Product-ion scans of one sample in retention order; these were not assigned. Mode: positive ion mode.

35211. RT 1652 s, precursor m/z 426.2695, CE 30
Strong [over 50%] | 62.515 / 64.276 / 67.860 / 88.112 / 115.507 / 117.765 / 225.418 / 273.806 / 373.392

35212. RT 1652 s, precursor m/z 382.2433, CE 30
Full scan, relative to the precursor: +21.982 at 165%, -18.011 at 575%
Strong [over 50%] | 83.884 / 145.033 / 161.893 / 289.135

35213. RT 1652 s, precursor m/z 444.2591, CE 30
Strong [over 50%] | 88.112
Medium [10 to 50%] | 70.181 / 90.500 / 96.665 / 121.944 / 161.319 / 256.324

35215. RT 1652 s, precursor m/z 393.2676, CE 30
Strong [over 50%] | 77.045 / 123.081 / 186.911 / 238.731 / 378.183

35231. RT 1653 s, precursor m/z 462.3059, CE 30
Strong [over 50%] | 88.112
Medium [10 to 50%] | 59.061 / 85.019 / 115.075 / 234.087

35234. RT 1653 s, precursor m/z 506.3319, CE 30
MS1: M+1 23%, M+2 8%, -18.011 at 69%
Strong [over 50%] | 88.112 / 97.065 / 99.044
Medium [10 to 50%] | 74.097 / 123.080 / 162.024 / 190.238 / 282.943 / 308.750

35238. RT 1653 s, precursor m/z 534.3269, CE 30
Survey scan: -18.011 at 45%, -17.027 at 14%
Strong [over 50%] | 88.112
Medium [10 to 50%] | 60.944 / 78.896 / 216.970 / 414.853

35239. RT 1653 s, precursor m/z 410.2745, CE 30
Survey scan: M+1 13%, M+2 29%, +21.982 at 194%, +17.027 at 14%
Strong [over 50%] | 54.126 / 148.122

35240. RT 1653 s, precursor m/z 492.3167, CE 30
Strong [over 50%] | 59.060 / 88.112 / 97.065 / 184.039 / 362.205

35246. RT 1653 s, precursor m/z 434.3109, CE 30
Strong [over 50%] | 57.976 / 59.060 / 60.067 / 74.096 / 88.112 / 111.952 / 141.054 / 251.176 / 365.799

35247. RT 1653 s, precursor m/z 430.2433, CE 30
Strong [over 50%] | 88.112
Medium [10 to 50%] | 123.080 / 147.998 / 287.121

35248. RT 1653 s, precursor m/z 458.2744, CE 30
Strong [over 50%] | 72.287 / 88.112 / 176.630 / 290.953

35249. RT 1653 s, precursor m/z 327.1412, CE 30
Strong [over 50%] | 157.973 / 169.474 / 184.538 / 231.042

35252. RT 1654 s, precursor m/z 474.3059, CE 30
Strong [over 50%] | 88.112
Medium [10 to 50%] | 59.060 / 353.672 / 428.764

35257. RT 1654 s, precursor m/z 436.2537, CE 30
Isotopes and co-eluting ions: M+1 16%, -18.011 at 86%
Strong [over 50%] | 70.965 / 97.064 / 99.044 / 242.250
Medium [10 to 50%] | 140.006

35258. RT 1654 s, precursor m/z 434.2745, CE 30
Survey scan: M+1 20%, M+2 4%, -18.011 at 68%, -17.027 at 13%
Strong [over 50%] | 88.112 / 97.065 / 123.080
Medium [10 to 50%] | 74.096 / 100.964 / 264.185 / 264.749 / 361.174 / 371.373

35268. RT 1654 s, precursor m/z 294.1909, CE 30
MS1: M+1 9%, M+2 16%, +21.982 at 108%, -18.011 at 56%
Strong [over 50%] | 59.022 / 133.973 / 179.036 / 236.234

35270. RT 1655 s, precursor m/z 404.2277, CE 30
Strong [over 50%] | 88.112
Medium [10 to 50%] | 75.968 / 97.065 / 331.311

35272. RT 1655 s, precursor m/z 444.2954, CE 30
Strong [over 50%] | 88.112
Medium [10 to 50%] | 125.941 / 241.809 / 396.024

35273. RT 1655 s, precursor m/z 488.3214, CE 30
Strong [over 50%] | 88.112
Medium [10 to 50%] | 225.764 / 225.930 / 251.923 / 333.703

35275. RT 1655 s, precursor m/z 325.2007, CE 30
Strong [over 50%] | 90.041 / 167.097 / 193.213 / 270.335

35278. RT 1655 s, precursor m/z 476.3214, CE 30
Strong [over 50%] | 59.060 / 88.112 / 97.927 / 173.954 / 391.250 / 411.403

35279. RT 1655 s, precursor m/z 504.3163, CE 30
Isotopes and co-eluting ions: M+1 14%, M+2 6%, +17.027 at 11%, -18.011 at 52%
Strong [over 50%] | 88.112 / 101.101 / 113.060
Medium [10 to 50%] | 352.024

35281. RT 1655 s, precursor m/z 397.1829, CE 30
Strong [over 50%] | 50.556 / 139.486 / 144.880

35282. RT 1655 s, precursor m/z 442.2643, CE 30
Strong [over 50%] | 66.306 / 69.801 / 70.741 / 82.659 / 87.609 / 88.112 / 103.129 / 147.789 / 170.472 / 211.173

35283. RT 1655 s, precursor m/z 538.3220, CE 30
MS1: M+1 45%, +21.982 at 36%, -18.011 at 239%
Strong [over 50%] | 65.854 / 97.667 / 120.857 / 177.759 / 178.431 / 251.637

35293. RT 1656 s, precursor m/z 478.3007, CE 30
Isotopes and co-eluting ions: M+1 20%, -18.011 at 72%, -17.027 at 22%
Strong [over 50%] | 88.112 / 97.064 / 99.043 / 123.080 / 339.249

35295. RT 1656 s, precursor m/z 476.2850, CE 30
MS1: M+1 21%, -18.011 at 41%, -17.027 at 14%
Strong [over 50%] | 59.060 / 88.112 / 97.065 / 99.044

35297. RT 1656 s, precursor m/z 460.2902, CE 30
Strong [over 50%] | 88.112 / 97.065 / 102.127 / 119.086

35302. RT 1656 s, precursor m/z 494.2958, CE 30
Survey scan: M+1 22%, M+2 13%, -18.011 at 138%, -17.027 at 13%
Strong [over 50%] | 60.403 / 81.364 / 93.591 / 109.065 / 235.747

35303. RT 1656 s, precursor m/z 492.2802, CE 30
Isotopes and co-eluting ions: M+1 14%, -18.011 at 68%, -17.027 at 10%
Strong [over 50%] | 59.060 / 81.284 / 88.112 / 197.936

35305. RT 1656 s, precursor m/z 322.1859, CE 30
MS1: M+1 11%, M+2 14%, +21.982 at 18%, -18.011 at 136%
Strong [over 50%] | 68.070 / 154.198 / 156.892 / 210.164 / 253.236 / 261.159 / 266.178 / 283.345 / 288.092 / 306.336

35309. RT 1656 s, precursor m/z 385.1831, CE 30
Strong [over 50%] | 88.112 / 97.065 / 109.064 / 123.042 / 123.080 / 137.057 / 267.700

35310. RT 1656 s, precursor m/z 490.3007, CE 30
Strong [over 50%] | 88.112
Medium [10 to 50%] | 59.060 / 97.065 / 154.161 / 416.720

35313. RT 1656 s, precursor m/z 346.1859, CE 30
Strong [over 50%] | 71.041 / 74.097 / 88.112 / 101.061 / 113.060 / 294.139

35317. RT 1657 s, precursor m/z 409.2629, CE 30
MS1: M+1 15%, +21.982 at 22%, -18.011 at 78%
Strong [over 50%] | 63.409 / 68.919 / 123.079 / 128.423 / 320.772

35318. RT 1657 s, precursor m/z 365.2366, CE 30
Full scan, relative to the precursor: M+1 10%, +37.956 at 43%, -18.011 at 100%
Strong [over 50%] | 54.322 / 59.060 / 61.757 / 65.791 / 69.331 / 74.111 / 104.992 / 129.732

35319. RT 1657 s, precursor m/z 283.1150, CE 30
Strong [over 50%] | 104.992
Medium [10 to 50%] | 221.925 / 247.015

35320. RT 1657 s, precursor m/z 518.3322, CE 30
Strong [over 50%] | 62.069 / 69.924 / 88.112 / 253.195
Medium [10 to 50%] | 97.065

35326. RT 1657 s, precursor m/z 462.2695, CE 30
Strong [over 50%] | 88.112 / 102.128 / 169.086
Medium [10 to 50%] | 59.061 / 91.992 / 97.065 / 99.044 / 119.864 / 123.080 / 433.038

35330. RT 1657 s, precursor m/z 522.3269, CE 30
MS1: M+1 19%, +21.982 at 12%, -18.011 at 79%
Strong [over 50%] | 88.112 / 97.943 / 99.044 / 125.849 / 180.211

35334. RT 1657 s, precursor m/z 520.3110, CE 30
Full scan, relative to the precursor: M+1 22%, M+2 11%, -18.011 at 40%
Strong [over 50%] | 88.112 / 128.428 / 169.196 / 249.679 / 456.201

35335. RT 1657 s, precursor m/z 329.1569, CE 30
Strong [over 50%] | 145.182 / 183.064 / 255.120 / 329.158

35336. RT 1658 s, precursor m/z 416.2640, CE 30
Strong [over 50%] | 88.112
Medium [10 to 50%] | 51.990 / 321.099 / 389.953

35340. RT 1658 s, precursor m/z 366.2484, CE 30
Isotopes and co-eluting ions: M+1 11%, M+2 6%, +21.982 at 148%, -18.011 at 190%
Strong [over 50%] | 104.928 / 119.874 / 141.937 / 149.056

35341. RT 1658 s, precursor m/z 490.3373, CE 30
Strong [over 50%] | 59.060 / 88.112 / 97.065
Medium [10 to 50%] | 80.064 / 95.085 / 99.044 / 248.763 / 458.937

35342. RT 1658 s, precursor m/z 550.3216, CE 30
Strong [over 50%] | 99.044 / 184.788 / 389.090

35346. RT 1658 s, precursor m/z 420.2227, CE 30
Strong [over 50%] | 50.140 / 52.719 / 71.189 / 75.320 / 99.044 / 104.984 / 299.798

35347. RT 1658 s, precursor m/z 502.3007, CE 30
Strong [over 50%] | 88.112 / 191.405
Medium [10 to 50%] | 54.616 / 56.834 / 58.883 / 293.214 / 301.574

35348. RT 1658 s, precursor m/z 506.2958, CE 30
Strong [over 50%] | 88.112 / 97.064
Medium [10 to 50%] | 99.044 / 123.080 / 170.151 / 270.309 / 472.506

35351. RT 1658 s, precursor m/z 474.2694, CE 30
Strong [over 50%] | 88.112 / 108.861 / 123.081 / 130.059 / 140.081

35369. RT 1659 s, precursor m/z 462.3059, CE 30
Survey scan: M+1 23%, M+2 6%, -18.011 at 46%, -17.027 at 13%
Strong [over 50%] | 88.112 / 102.128
Medium [10 to 50%] | 97.065 / 99.044 / 150.016 / 261.262 / 431.174

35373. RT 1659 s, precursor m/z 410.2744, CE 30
Strong [over 50%] | 58.926 / 62.023 / 97.064 / 119.965 / 123.080 / 139.158 / 195.909 / 341.931

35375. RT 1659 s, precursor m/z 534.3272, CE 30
Strong [over 50%] | 59.060 / 76.917 / 90.970 / 366.432 / 407.895

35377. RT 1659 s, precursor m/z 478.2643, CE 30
Strong [over 50%] | 54.870 / 88.112 / 97.064 / 99.044
Medium [10 to 50%] | 72.601

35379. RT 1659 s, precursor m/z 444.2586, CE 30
Strong [over 50%] | 88.112 / 102.128 / 226.305 / 320.151
Medium [10 to 50%] | 58.811 / 66.645 / 71.468 / 140.668 / 258.654

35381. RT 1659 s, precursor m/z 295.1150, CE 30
Strong [over 50%] | 295.117
Medium [10 to 50%] | 123.080 / 181.082 / 226.821

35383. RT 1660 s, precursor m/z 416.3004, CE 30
Strong [over 50%] | 88.112
Medium [10 to 50%] | 75.435 / 97.065 / 125.443

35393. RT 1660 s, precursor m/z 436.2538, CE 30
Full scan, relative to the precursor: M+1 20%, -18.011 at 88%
Strong [over 50%] | 54.051 / 56.662 / 62.366 / 315.409

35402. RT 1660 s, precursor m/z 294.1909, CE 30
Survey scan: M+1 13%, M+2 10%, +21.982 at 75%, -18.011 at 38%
Strong [over 50%] | 86.948 / 87.349 / 98.608 / 115.713 / 273.682

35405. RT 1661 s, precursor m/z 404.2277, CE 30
Strong [over 50%] | 88.112 / 97.065 / 99.044
Medium [10 to 50%] | 101.059 / 169.975 / 329.724

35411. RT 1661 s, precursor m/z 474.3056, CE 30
Strong [over 50%] | 88.112
Medium [10 to 50%] | 79.739 / 155.021

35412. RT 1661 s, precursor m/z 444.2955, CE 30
Strong [over 50%] | 88.112
Medium [10 to 50%] | 58.247 / 73.169 / 98.552 / 142.195 / 221.351 / 253.801

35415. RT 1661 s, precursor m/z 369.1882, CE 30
Strong [over 50%] | 99.044 / 114.118 / 123.042 / 123.081 / 170.069

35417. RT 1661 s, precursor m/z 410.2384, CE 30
Strong [over 50%] | 78.057 / 97.065 / 103.868 / 105.039 / 113.060

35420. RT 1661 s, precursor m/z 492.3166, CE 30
Strong [over 50%] | 74.096 / 88.112 / 97.064 / 99.044 / 101.061 / 123.141

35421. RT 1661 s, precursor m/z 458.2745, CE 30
Strong [over 50%] | 69.484 / 88.112 / 100.336 / 102.128 / 113.265 / 216.645 / 374.867

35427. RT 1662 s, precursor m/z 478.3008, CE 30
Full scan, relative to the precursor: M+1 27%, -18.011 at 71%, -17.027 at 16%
Strong [over 50%] | 59.060 / 93.861 / 99.044 / 101.059 / 131.008 / 157.085 / 231.240 / 458.220 / 464.786

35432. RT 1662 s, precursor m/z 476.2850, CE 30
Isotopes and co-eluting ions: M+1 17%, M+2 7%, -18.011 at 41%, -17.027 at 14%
Strong [over 50%] | 53.445 / 85.621 / 88.112 / 123.081 / 349.256

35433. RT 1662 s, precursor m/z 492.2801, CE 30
Strong [over 50%] | 59.060 / 88.112 / 97.065 / 151.070

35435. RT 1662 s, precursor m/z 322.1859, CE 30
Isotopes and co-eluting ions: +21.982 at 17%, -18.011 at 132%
Strong [over 50%] | 121.731 / 126.765 / 167.819 / 173.700 / 180.583

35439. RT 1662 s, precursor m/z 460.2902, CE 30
Strong [over 50%] | 88.112 / 119.085
Medium [10 to 50%] | 102.128 / 283.188 / 375.433 / 383.452

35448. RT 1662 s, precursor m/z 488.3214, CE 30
Strong [over 50%] | 88.112
Medium [10 to 50%] | 87.652 / 335.608

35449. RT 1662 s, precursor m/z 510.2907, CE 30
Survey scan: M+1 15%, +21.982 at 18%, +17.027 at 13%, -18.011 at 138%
Strong [over 50%] | 61.642 / 288.321 / 333.741

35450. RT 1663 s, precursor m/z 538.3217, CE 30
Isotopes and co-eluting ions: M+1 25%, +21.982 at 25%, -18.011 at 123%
Strong [over 50%] | 69.188 / 72.201 / 78.453 / 99.044 / 100.512 / 100.868 / 150.713

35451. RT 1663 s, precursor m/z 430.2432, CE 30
Strong [over 50%] | 88.112
Medium [10 to 50%] | 67.998 / 82.908 / 92.928 / 100.049 / 155.111 / 378.148

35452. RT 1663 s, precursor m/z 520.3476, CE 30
Strong [over 50%] | 59.060 / 88.112 / 99.044 / 102.127 / 123.081 / 155.024 / 258.796

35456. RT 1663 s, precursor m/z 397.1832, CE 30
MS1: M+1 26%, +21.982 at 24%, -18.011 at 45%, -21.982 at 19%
Strong [over 50%] | 52.132 / 69.199 / 80.111 / 145.771 / 170.256 / 174.772 / 184.408

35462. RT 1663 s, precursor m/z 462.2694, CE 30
Strong [over 50%] | 52.964 / 88.112 / 97.064 / 99.044 / 101.059 / 123.080 / 304.361

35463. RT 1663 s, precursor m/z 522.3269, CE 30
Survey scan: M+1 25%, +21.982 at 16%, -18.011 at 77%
Strong [over 50%] | 60.939 / 67.950 / 99.044 / 115.075 / 166.838 / 245.311 / 455.382

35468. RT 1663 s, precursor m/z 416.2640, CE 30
Strong [over 50%] | 88.112
Medium [10 to 50%] | 69.646

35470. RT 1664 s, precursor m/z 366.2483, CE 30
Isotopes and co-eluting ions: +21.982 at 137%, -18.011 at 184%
Strong [over 50%] | 154.199 / 269.119

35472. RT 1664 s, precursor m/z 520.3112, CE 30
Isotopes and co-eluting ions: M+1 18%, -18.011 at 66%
Strong [over 50%] | 88.112 / 97.065 / 99.044 / 195.058 / 307.742
Medium [10 to 50%] | 130.841 / 175.935

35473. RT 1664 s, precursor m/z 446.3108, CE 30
Strong [over 50%] | 88.112
Medium [10 to 50%] | 59.060 / 99.044 / 102.128 / 235.881 / 263.858 / 422.671

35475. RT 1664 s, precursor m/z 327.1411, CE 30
Strong [over 50%] | 121.102 / 123.080 / 153.090 / 196.849 / 207.246

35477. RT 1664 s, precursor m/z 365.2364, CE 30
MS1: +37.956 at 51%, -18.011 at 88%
Strong [over 50%] | 93.853 / 133.574 / 264.455

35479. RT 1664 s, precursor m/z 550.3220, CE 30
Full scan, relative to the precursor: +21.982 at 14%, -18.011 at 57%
Strong [over 50%] | 65.658 / 82.760 / 89.707 / 151.933 / 222.377 / 243.492 / 276.369

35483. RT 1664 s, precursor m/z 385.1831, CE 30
Strong [over 50%] | 72.909 / 81.006 / 88.112 / 109.065 / 123.042 / 137.057 / 223.032 / 243.994 / 277.039

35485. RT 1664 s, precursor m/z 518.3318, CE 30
Strong [over 50%] | 67.063 / 88.112 / 101.958 / 102.127

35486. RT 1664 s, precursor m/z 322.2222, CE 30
Strong [over 50%] | 51.398 / 58.863 / 67.514 / 79.399 / 124.024 / 129.634 / 149.254 / 157.573 / 274.189 / 276.390

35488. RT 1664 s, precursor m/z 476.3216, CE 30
Strong [over 50%] | 99.044 / 113.059 / 141.951 / 279.776 / 285.752

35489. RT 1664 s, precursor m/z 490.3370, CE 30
Strong [over 50%] | 59.060 / 88.112 / 113.060 / 386.427
Medium [10 to 50%] | 115.852 / 386.107

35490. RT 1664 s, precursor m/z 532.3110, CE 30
Strong [over 50%] | 56.980 / 88.112 / 90.036 / 150.192

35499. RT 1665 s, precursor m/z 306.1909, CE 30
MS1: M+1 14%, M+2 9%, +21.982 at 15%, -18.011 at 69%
Strong [over 50%] | 113.060

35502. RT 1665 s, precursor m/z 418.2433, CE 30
Strong [over 50%] | 88.112
Medium [10 to 50%] | 59.060 / 74.096 / 99.044 / 115.075 / 122.834 / 327.331 / 390.916

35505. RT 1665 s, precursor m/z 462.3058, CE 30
Strong [over 50%] | 59.060 / 72.995 / 88.112 / 99.044 / 181.777
Medium [10 to 50%] | 144.828 / 421.315

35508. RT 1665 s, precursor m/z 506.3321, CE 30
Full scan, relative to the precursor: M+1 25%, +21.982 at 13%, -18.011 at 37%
Strong [over 50%] | 88.112 / 97.065
Medium [10 to 50%] | 99.044 / 113.059 / 115.074 / 115.951 / 123.080 / 179.097 / 274.794 / 393.190

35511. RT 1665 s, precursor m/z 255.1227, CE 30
Strong [over 50%] | 65.896 / 82.953 / 95.086 / 109.064 / 111.044 / 255.120

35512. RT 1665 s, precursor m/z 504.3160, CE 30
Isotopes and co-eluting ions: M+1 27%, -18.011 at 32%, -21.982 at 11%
Strong [over 50%] | 59.060 / 88.112
Medium [10 to 50%] | 123.080 / 317.260

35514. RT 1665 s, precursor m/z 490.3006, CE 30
Strong [over 50%] | 88.112 / 97.064
Medium [10 to 50%] | 55.054 / 58.922

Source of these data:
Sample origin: Caenorhabditis elegans
Instrument: Thermo Orbitrap ID-X Tribrid
Sample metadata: time: day 1 adult; genotype: wild type; method: positive mode lipidomics, C18; medium: NGM plates with OP50, 51 mM NaCl; material: whole worms (day 1 adults); sample source: C.Elegans tissue
Data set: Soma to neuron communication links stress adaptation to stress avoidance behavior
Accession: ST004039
